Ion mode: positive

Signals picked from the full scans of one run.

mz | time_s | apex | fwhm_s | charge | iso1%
186.959 | 32 | 2.4e1 | 5 | - | -
135.947 | 32 | 1.4e1 | 8 | - | -
111.028 | 32 | 1.0e1 | 7 | - | -
112.959 | 33 | 1.1e1 | 10 | - | -
130.966 | 35 | 3.1e1 | 8 | - | -
102.092 | 35 | 2.2e1 | 17 | - | -
145.936 | 35 | 2.6e1 | 5 | - | -
113.965 | 37 | 5.1e1 | 11 | - | -
139.966 | 37 | 1.5e1 | 8 | - | -
154.994 | 37 | 1.2e1 | 2 | - | -
143.961 | 38 | 1.9e1 | 4 | - | -
128.951 | 39 | 3.6e1 | 18 | - | -
142.963 | 39 | 1.9e1 | 5 | - | -
262.856 | 40 | 7.3e0 | 4 | - | -
146.166 | 41 | 5.6e1 | 4 | - | -
115.991 | 42 | 2.6e1 | 3 | - | -
170.069 | 42 | 5.8e1 | 4 | - | -
296.947 | 42 | 5.7e1 | 3 | - | -
669.840 | 42 | 5.4e1 | 3 | - | -
670.839 | 42 | 5.3e1 | 4 | - | -
415.880 | 42 | 4.9e1 | 3 | - | -
100.027 | 42 | 4.2e1 | 4 | - | -
612.885 | 42 | 4.2e1 | 3 | - | -
613.880 | 42 | 3.1e1 | 3 | - | -
444.833 | 42 | 3.0e1 | 3 | - | -
116.988 | 42 | 2.8e1 | 3 | - | -
703.784 | 42 | 1.2e1 | 4 | - | -
450.905 | 43 | 3.8e1 | 3 | - | -
112.970 | 43 | 3.7e1 | 3 | - | -
263.935 | 43 | 3.7e1 | 3 | - | -
132.999 | 43 | 3.2e1 | 4 | - | -
442.883 | 43 | 2.7e1 | 3 | - | -
147.054 | 43 | 2.4e1 | 3 | - | -
354.928 | 43 | 1.4e1 | 2 | - | -
113.015 | 43 | 1.2e1 | 4 | - | -
125.041 | 43 | 1.0e1 | 4 | - | -
526.905 | 43 | 5.3e1 | 4 | - | -
105.006 | 43 | 4.3e1 | 4 | - | -
131.041 | 43 | 2.6e1 | 3 | - | -
102.023 | 43 | 1.2e1 | 4 | - | -
110.265 | 43 | 1.1e1 | 3 | - | -
145.944 | 43 | 1.0e1 | 3 | - | -
240.921 | 44 | 1.3e1 | 3 | - | -
153.953 | 44 | 9.1e0 | 4 | - | -
214.916 | 44 | 5.5e1 | 3 | - | -
914.602 | 46 | 4.8e1 | 3 | - | -
1233.445 | 46 | 3.7e1 | 4 | - | -
966.539 | 47 | 3.7e1 | 3 | - | -
1067.514 | 47 | 3.5e1 | 4 | - | -
1282.406 | 47 | 5.4e1 | 3 | - | -
1302.405 | 47 | 3.5e1 | 3 | - | -
210.886 | 48 | 4.9e1 | 3 | - | -
1426.373 | 48 | 3.8e1 | 4 | - | -
336.949 | 49 | 5.5e1 | 3 | - | -
320.964 | 50 | 3.9e1 | 4 | - | -
101.072 | 50 | 3.4e1 | 2 | - | -
176.893 | 50 | 3.3e1 | 2 | - | -
186.024 | 51 | 5.4e1 | 3 | - | -
580.972 | 51 | 2.2e1 | 4 | - | -
215.019 | 52 | 4.7e1 | 2 | - | -
203.053 | 53 | 3.0e1 | 4 | - | -
145.048 | 53 | 1.0e1 | 3 | - | -
204.869 | 53 | 8.3e0 | 2 | - | -
470.068 | 54 | 1.5e1 | 3 | - | -
203.150 | 55 | 1.8e1 | 2 | - | -
265.017 | 55 | 3.3e1 | 5 | - | -
111.042 | 55 | 2.1e1 | 3 | - | -
432.170 | 56 | 3.2e1 | 4 | - | -
1227.373 | 56 | 4.8e1 | 2 | - | -
1578.980 | 56 | 4.2e1 | 3 | - | -
255.106 | 56 | 2.7e1 | 4 | - | -
109.030 | 57 | 5.5e1 | 3 | - | -
618.242 | 57 | 5.0e1 | 2 | - | -
1080.281 | 57 | 4.6e1 | 3 | 1 | 42
307.114 | 57 | 4.3e1 | 3 | - | -
115.039 | 57 | 3.7e1 | 4 | - | -
1209.897 | 57 | 1.1e1 | 3 | - | -
370.084 | 57 | 3.3e1 | 2 | - | -
120.069 | 57 | 2.0e1 | 5 | - | -
305.139 | 57 | 1.6e1 | 4 | - | -
133.062 | 58 | 5.0e1 | 6 | - | -
777.146 | 58 | 3.6e1 | 5 | - | -
337.093 | 58 | 3.6e1 | 3 | - | -
631.160 | 58 | 2.0e1 | 3 | - | -
174.077 | 58 | 1.9e1 | 3 | - | -
184.080 | 58 | 1.6e1 | 4 | - | -
837.138 | 58 | 5.4e1 | 6 | - | -
859.119 | 59 | 5.6e1 | 4 | - | -
531.066 | 59 | 4.5e1 | 4 | - | -
776.129 | 59 | 3.5e1 | 4 | - | -
805.186 | 59 | 2.6e1 | 4 | - | -
494.020 | 59 | 1.4e1 | 4 | - | -
652.939 | 59 | 6.1e0 | 7 | - | -
499.116 | 59 | 2.6e1 | 3 | - | -
205.953 | 60 | 2.0e1 | 5 | - | -
291.017 | 60 | 2.0e1 | 4 | - | -
324.979 | 60 | 1.1e1 | 5 | - | -
105.114 | 61 | 1.4e1 | 4 | - | -
230.979 | 63 | 1.1e1 | 5 | - | -
362.994 | 63 | 7.1e0 | 6 | - | -
141.962 | 63 | 2.3e1 | 5 | - | -
394.990 | 63 | 9.1e0 | 4 | - | -
102.091 | 64 | 1.5e1 | 7 | - | -
333.970 | 64 | 1.3e1 | 4 | - | -
396.035 | 64 | 4.3e1 | 5 | - | -
157.012 | 64 | 2.3e1 | 8 | - | -
128.950 | 64 | 1.2e1 | 5 | - | -
210.938 | 64 | 7.7e0 | 4 | - | -
186.014 | 65 | 1.7e1 | 4 | - | -
394.997 | 65 | 1.0e1 | 6 | - | -
286.923 | 65 | 2.0e1 | 4 | - | -
365.106 | 66 | 3.7e1 | 6 | - | -
321.965 | 66 | 3.3e1 | 6 | - | -
189.035 | 66 | 1.0e1 | 6 | - | -
184.072 | 66 | 9.1e0 | 8 | - | -
322.970 | 67 | 4.8e1 | 6 | - | -
205.951 | 67 | 3.1e1 | 5 | - | -
333.958 | 67 | 1.2e1 | 5 | - | -
189.953 | 68 | 6.3e0 | 5 | - | -
116.074 | 68 | 1.2e1 | 9 | - | -
105.113 | 69 | 1.2e1 | 5 | - | -
102.092 | 71 | 1.3e1 | 7 | - | -
147.079 | 72 | 2.9e1 | 6 | - | -
114.970 | 72 | 8.1e0 | 3 | - | -
145.964 | 72 | 8.0e0 | 4 | - | -
130.969 | 73 | 1.9e1 | 9 | - | -
275.995 | 73 | 3.3e1 | 6 | - | -
249.047 | 73 | 6.6e0 | 4 | - | -
128.951 | 74 | 1.7e1 | 7 | - | -
104.067 | 74 | 7.1e0 | 3 | - | -
129.019 | 74 | 1.0e1 | 5 | - | -
277.110 | 75 | 3.1e1 | 3 | - | -
365.111 | 75 | 2.9e1 | 4 | - | -
152.054 | 75 | 2.0e1 | 3 | - | -
136.060 | 75 | 1.4e1 | 5 | - | -
114.974 | 75 | 8.7e0 | 4 | - | -
118.944 | 76 | 9.1e0 | 5 | - | -
229.981 | 77 | 7.1e0 | 5 | - | -
543.072 | 77 | 1.7e1 | 3 | - | -
127.035 | 77 | 1.5e1 | 5 | - | -
157.019 | 77 | 1.3e1 | 3 | - | -
349.069 | 78 | 3.0e1 | 3 | - | -
146.092 | 78 | 5.3e1 | 3 | - | -
113.964 | 79 | 2.7e1 | 15 | - | -
124.041 | 80 | 2.9e1 | 4 | - | -
167.002 | 80 | 1.7e1 | 7 | - | -
147.077 | 81 | 2.5e1 | 3 | - | -
285.952 | 81 | 1.6e1 | 3 | - | -
127.041 | 82 | 9.1e0 | 5 | - | -
155.004 | 82 | 9.1e0 | 4 | - | -
113.026 | 82 | 2.1e1 | 4 | - | -
157.010 | 82 | 2.0e1 | 4 | - | -
186.955 | 83 | 1.3e1 | 6 | - | -
290.140 | 84 | 1.2e1 | 5 | - | -
130.968 | 84 | 2.6e1 | 6 | - | -
102.054 | 84 | 1.1e1 | 4 | - | -
365.099 | 85 | 8.1e0 | 4 | - | -
104.054 | 85 | 3.7e1 | 4 | - | -
303.974 | 85 | 9.1e0 | 5 | - | -
301.986 | 85 | 6.4e0 | 5 | - | -
143.955 | 86 | 1.1e1 | 4 | - | -
117.936 | 87 | 1.0e1 | 4 | - | -
304.974 | 87 | 9.1e0 | 4 | - | -
118.087 | 87 | 7.1e0 | 5 | - | -
329.935 | 88 | 1.9e1 | 2 | - | -
463.990 | 88 | 3.0e1 | 2 | - | -
308.095 | 88 | 1.6e1 | 4 | - | -
189.041 | 88 | 1.6e1 | 9 | - | -
281.974 | 88 | 1.1e1 | 5 | - | -
123.010 | 89 | 3.0e1 | 2 | - | -
148.065 | 89 | 2.2e1 | 8 | - | -
104.101 | 89 | 1.5e1 | 4 | - | -
323.088 | 89 | 1.7e1 | 5 | - | -
137.048 | 89 | 6.2e0 | 3 | - | -
439.994 | 90 | 4.2e1 | 2 | - | -
322.586 | 90 | 2.1e1 | 6 | - | -
230.995 | 90 | 4.7e1 | 3 | - | -
147.029 | 90 | 4.6e1 | 4 | - | -
106.051 | 90 | 1.0e1 | 5 | - | -
303.987 | 90 | 1.0e1 | 3 | - | -
385.083 | 90 | 9.1e0 | 4 | - | -
116.074 | 90 | 7.1e0 | 4 | - | -
157.014 | 91 | 5.7e1 | 5 | - | -
229.158 | 91 | 5.1e1 | 3 | - | -
215.020 | 91 | 4.0e1 | 5 | - | -
201.957 | 91 | 3.9e1 | 4 | - | -
147.074 | 91 | 1.3e1 | 5 | - | -
263.954 | 91 | 3.3e1 | 4 | - | -
381.077 | 91 | 1.3e1 | 3 | - | -
188.104 | 91 | 7.7e0 | 6 | - | -
346.123 | 92 | 1.8e1 | 5 | - | -
188.089 | 92 | 1.7e1 | 3 | - | -
158.961 | 93 | 2.9e1 | 4 | - | -
114.976 | 93 | 7.1e0 | 4 | - | -
113.966 | 94 | 3.5e1 | 18 | - | -
143.957 | 95 | 1.2e1 | 4 | - | -
281.049 | 96 | 9.1e0 | 4 | - | -
155.005 | 97 | 7.1e0 | 4 | - | -
102.094 | 97 | 1.6e1 | 4 | - | -
211.964 | 98 | 2.4e1 | 5 | - | -
201.952 | 98 | 1.2e1 | 3 | - | -
256.961 | 98 | 1.0e1 | 5 | - | -
118.941 | 98 | 7.3e0 | 5 | - | -
102.090 | 99 | 2.0e1 | 12 | - | -
322.586 | 100 | 2.6e1 | 5 | - | -
143.956 | 100 | 1.5e1 | 5 | - | -
143.035 | 100 | 8.5e0 | 8 | - | -
186.961 | 101 | 1.5e1 | 12 | - | -
127.042 | 103 | 1.2e1 | 8 | - | -
130.970 | 104 | 2.1e1 | 8 | - | -
337.090 | 104 | 1.0e1 | 3 | - | -
229.961 | 104 | 9.1e0 | 3 | - | -
118.945 | 104 | 7.5e0 | 5 | - | -
117.940 | 105 | 2.0e1 | 4 | - | -
130.053 | 106 | 3.7e1 | 4 | - | -
128.956 | 106 | 2.5e1 | 15 | - | -
142.964 | 106 | 8.1e0 | 3 | - | -
118.941 | 106 | 9.5e0 | 5 | - | -
696.072 | 107 | 8.1e0 | 3 | - | -
538.131 | 108 | 1.2e1 | 9 | - | -
129.019 | 108 | 1.2e1 | 3 | - | -
135.947 | 108 | 1.1e1 | 5 | - | -
202.953 | 108 | 9.1e0 | 4 | - | -
190.071 | 108 | 1.0e1 | 4 | - | -
515.124 | 108 | 8.1e0 | 3 | - | -
643.182 | 109 | 5.5e1 | 5 | - | -
338.099 | 109 | 8.1e0 | 5 | - | -
185.980 | 109 | 1.2e1 | 3 | - | -
104.106 | 109 | 9.2e0 | 8 | - | -
148.063 | 109 | 9.1e0 | 4 | - | -
158.007 | 109 | 7.5e0 | 5 | - | -
344.998 | 110 | 2.4e1 | 3 | - | -
115.041 | 110 | 1.3e1 | 5 | - | -
145.050 | 110 | 9.1e0 | 6 | - | -
127.048 | 110 | 8.1e0 | 3 | - | -
155.009 | 110 | 8.4e0 | 5 | - | -
114.972 | 111 | 7.1e0 | 2 | - | -
205.036 | 112 | 3.2e1 | 4 | - | -
217.955 | 113 | 2.8e1 | 5 | - | -
298.567 | 113 | 2.5e1 | 4 | - | -
275.565 | 113 | 2.3e1 | 3 | - | -
290.983 | 113 | 5.0e1 | 3 | - | -
189.956 | 113 | 4.6e1 | 4 | - | -
130.050 | 113 | 3.9e1 | 5 | - | -
152.056 | 113 | 3.5e1 | 4 | - | -
113.966 | 114 | 4.1e1 | 7 | - | -
241.160 | 114 | 3.7e1 | 6 | - | -
328.153 | 114 | 1.7e1 | 3 | - | -
159.025 | 114 | 1.1e1 | 5 | - | -
170.047 | 115 | 4.8e1 | 2 | - | -
130.969 | 116 | 2.5e1 | 3 | - | -
142.053 | 116 | 1.9e1 | 4 | - | -
189.127 | 116 | 1.6e1 | 3 | - | -
233.147 | 116 | 1.7e1 | 3 | - | -
145.015 | 116 | 7.9e0 | 3 | - | -
114.973 | 117 | 1.3e1 | 4 | - | -
111.025 | 117 | 1.0e1 | 8 | - | -
139.018 | 117 | 7.1e0 | 3 | - | -
121.067 | 118 | 4.5e1 | 3 | - | -
241.160 | 118 | 2.7e1 | 3 | - | -
411.012 | 119 | 1.7e1 | 3 | - | -
186.953 | 120 | 1.6e1 | 4 | - | -
158.007 | 120 | 7.1e0 | 5 | - | -
130.966 | 120 | 3.1e1 | 4 | - | -
158.002 | 120 | 9.1e0 | 6 | - | -
145.934 | 120 | 9.1e0 | 3 | - | -
307.582 | 120 | 8.1e0 | 7 | - | -
113.966 | 121 | 4.4e1 | 5 | - | -
128.953 | 121 | 3.8e1 | 7 | - | -
116.074 | 122 | 1.7e1 | 6 | - | -
139.019 | 124 | 9.1e0 | 4 | - | -
128.949 | 124 | 3.4e1 | 5 | - | -
117.944 | 125 | 9.5e0 | 4 | - | -
102.093 | 125 | 2.1e1 | 3 | - | -
241.161 | 125 | 1.8e1 | 5 | - | -
261.144 | 126 | 2.5e1 | 2 | - | -
117.934 | 128 | 1.2e1 | 3 | - | -
100.506 | 129 | 7.1e0 | 5 | - | -
422.119 | 129 | 2.2e1 | 3 | - | -
104.103 | 129 | 7.1e0 | 2 | - | -
185.985 | 129 | 7.1e0 | 4 | - | -
112.015 | 130 | 6.1e0 | 4 | - | -
128.955 | 131 | 4.0e1 | 8 | - | -
221.101 | 131 | 1.5e1 | 4 | - | -
115.965 | 131 | 1.0e1 | 5 | - | -
481.107 | 132 | 2.0e1 | 2 | - | -
568.143 | 132 | 5.1e1 | 2 | - | -
570.129 | 132 | 8.0e0 | 2 | - | -
158.007 | 133 | 1.3e1 | 9 | - | -
102.093 | 134 | 1.6e1 | 7 | - | -
100.512 | 134 | 9.1e0 | 3 | - | -
130.965 | 135 | 3.3e1 | 11 | - | -
203.139 | 136 | 3.6e1 | 2 | - | -
160.077 | 136 | 5.0e1 | 3 | - | -
117.939 | 136 | 1.4e1 | 4 | - | -
112.959 | 137 | 1.3e1 | 9 | - | -
145.927 | 138 | 6.4e0 | 4 | - | -
159.965 | 139 | 9.1e0 | 10 | - | -
421.227 | 139 | 7.1e0 | 3 | - | -
120.082 | 140 | 8.1e0 | 4 | - | -
100.511 | 140 | 7.1e0 | 4 | - | -
112.015 | 140 | 8.1e0 | 6 | - | -
115.965 | 141 | 9.1e0 | 6 | - | -
139.035 | 142 | 1.4e1 | 3 | - | -
179.054 | 143 | 1.1e1 | 5 | - | -
130.968 | 143 | 3.7e1 | 16 | - | -
318.168 | 144 | 1.5e1 | 4 | - | -
114.971 | 144 | 1.4e1 | 10 | - | -
215.144 | 144 | 1.4e1 | 5 | - | -
102.091 | 145 | 2.0e1 | 14 | - | -
112.965 | 145 | 8.1e0 | 5 | - | -
128.953 | 145 | 3.8e1 | 15 | - | -
300.168 | 145 | 1.2e1 | 3 | - | -
215.139 | 146 | 9.4e0 | 4 | - | -
111.023 | 147 | 1.9e1 | 7 | - | -
145.933 | 147 | 1.6e1 | 5 | - | -
137.987 | 149 | 6.9e0 | 6 | - | -
157.999 | 150 | 1.3e1 | 5 | - | -
156.966 | 150 | 7.0e0 | 5 | - | -
128.954 | 153 | 3.2e1 | 5 | - | -
434.158 | 153 | 1.3e1 | 4 | - | -
131.048 | 154 | 4.3e1 | 3 | - | -
117.935 | 154 | 8.2e0 | 10 | - | -
114.973 | 154 | 8.1e0 | 4 | - | -
145.928 | 155 | 1.3e1 | 8 | - | -
344.089 | 156 | 2.6e1 | 3 | - | -
139.958 | 157 | 7.1e0 | 4 | - | -
112.016 | 157 | 6.1e0 | 7 | - | -
112.960 | 159 | 1.3e1 | 6 | - | -
115.972 | 159 | 1.0e1 | 3 | - | -
128.951 | 160 | 3.7e1 | 7 | - | -
371.012 | 160 | 2.0e1 | 4 | - | -
142.967 | 160 | 1.2e1 | 3 | - | -
139.026 | 161 | 9.1e0 | 4 | - | -
143.960 | 162 | 1.2e1 | 3 | - | -
114.969 | 162 | 1.1e1 | 8 | - | -
202.116 | 162 | 1.7e1 | 3 | - | -
158.001 | 162 | 1.2e1 | 5 | - | -
100.509 | 162 | 8.1e0 | 3 | - | -
145.935 | 163 | 1.4e1 | 6 | - | -
173.125 | 164 | 1.6e1 | 4 | - | -
130.968 | 164 | 4.8e1 | 25 | - | -
201.002 | 164 | 8.1e0 | 4 | - | -
111.982 | 165 | 1.1e1 | 3 | - | -
102.092 | 165 | 2.2e1 | 11 | - | -
117.937 | 166 | 1.1e1 | 4 | - | -
111.020 | 167 | 2.0e1 | 12 | - | -
186.961 | 167 | 2.8e1 | 15 | - | -
201.009 | 168 | 6.7e0 | 5 | - | -
112.958 | 169 | 1.2e1 | 11 | - | -
233.152 | 170 | 3.5e1 | 4 | - | -
259.047 | 170 | 2.2e1 | 3 | - | -
145.934 | 170 | 1.3e1 | 5 | - | -
154.997 | 171 | 1.6e1 | 5 | - | -
460.245 | 171 | 7.1e0 | 3 | - | -
231.164 | 173 | 1.6e1 | 4 | - | -
159.962 | 174 | 7.1e0 | 7 | - | -
128.954 | 175 | 4.4e1 | 27 | - | -
159.970 | 175 | 1.0e1 | 4 | - | -
155.001 | 176 | 2.1e1 | 8 | - | -
319.143 | 176 | 4.8e1 | 3 | - | -
342.216 | 176 | 2.8e1 | 3 | - | -
135.103 | 176 | 1.8e1 | 3 | - | -
184.970 | 177 | 6.2e0 | 6 | - | -
139.988 | 178 | 1.0e1 | 4 | - | -
112.962 | 178 | 1.0e1 | 3 | - | -
102.013 | 179 | 6.9e0 | 11 | - | -
205.043 | 180 | 8.9e0 | 4 | - | -
112.957 | 180 | 8.1e0 | 5 | - | -
115.964 | 181 | 1.1e1 | 7 | - | -
142.961 | 181 | 9.1e0 | 6 | - | -
182.968 | 181 | 8.6e0 | 7 | - | -
158.004 | 183 | 1.2e1 | 6 | - | -
100.504 | 185 | 7.9e0 | 4 | - | -
229.156 | 186 | 3.9e1 | 8 | - | -
111.986 | 187 | 1.2e1 | 3 | - | -
107.067 | 188 | 7.1e0 | 3 | - | -
186.956 | 188 | 3.2e1 | 18 | - | -
112.962 | 188 | 1.3e1 | 4 | - | -
128.956 | 190 | 3.9e1 | 6 | - | -
158.008 | 190 | 1.5e1 | 6 | - | -
107.078 | 191 | 6.6e0 | 3 | - | -
209.095 | 192 | 2.1e1 | 4 | - | -
192.061 | 192 | 2.3e1 | 4 | - | -
574.249 | 192 | 1.7e1 | 3 | - | -
100.510 | 192 | 9.1e0 | 7 | - | -
154.995 | 193 | 1.4e1 | 3 | - | -
411.093 | 193 | 3.5e1 | 3 | - | -
830.127 | 193 | 3.0e1 | 3 | - | -
307.173 | 194 | 5.3e1 | 3 | - | -
295.174 | 195 | 9.1e0 | 4 | - | -
139.019 | 195 | 8.1e0 | 5 | - | -
114.974 | 196 | 2.0e1 | 4 | - | -
117.932 | 196 | 8.1e0 | 6 | - | -
145.934 | 196 | 1.1e1 | 3 | - | -
359.240 | 198 | 2.9e1 | 4 | - | -
187.958 | 199 | 6.1e0 | 5 | - | -
115.964 | 199 | 2.0e1 | 4 | - | -
143.961 | 199 | 1.1e1 | 7 | - | -
114.968 | 199 | 9.9e0 | 4 | - | -
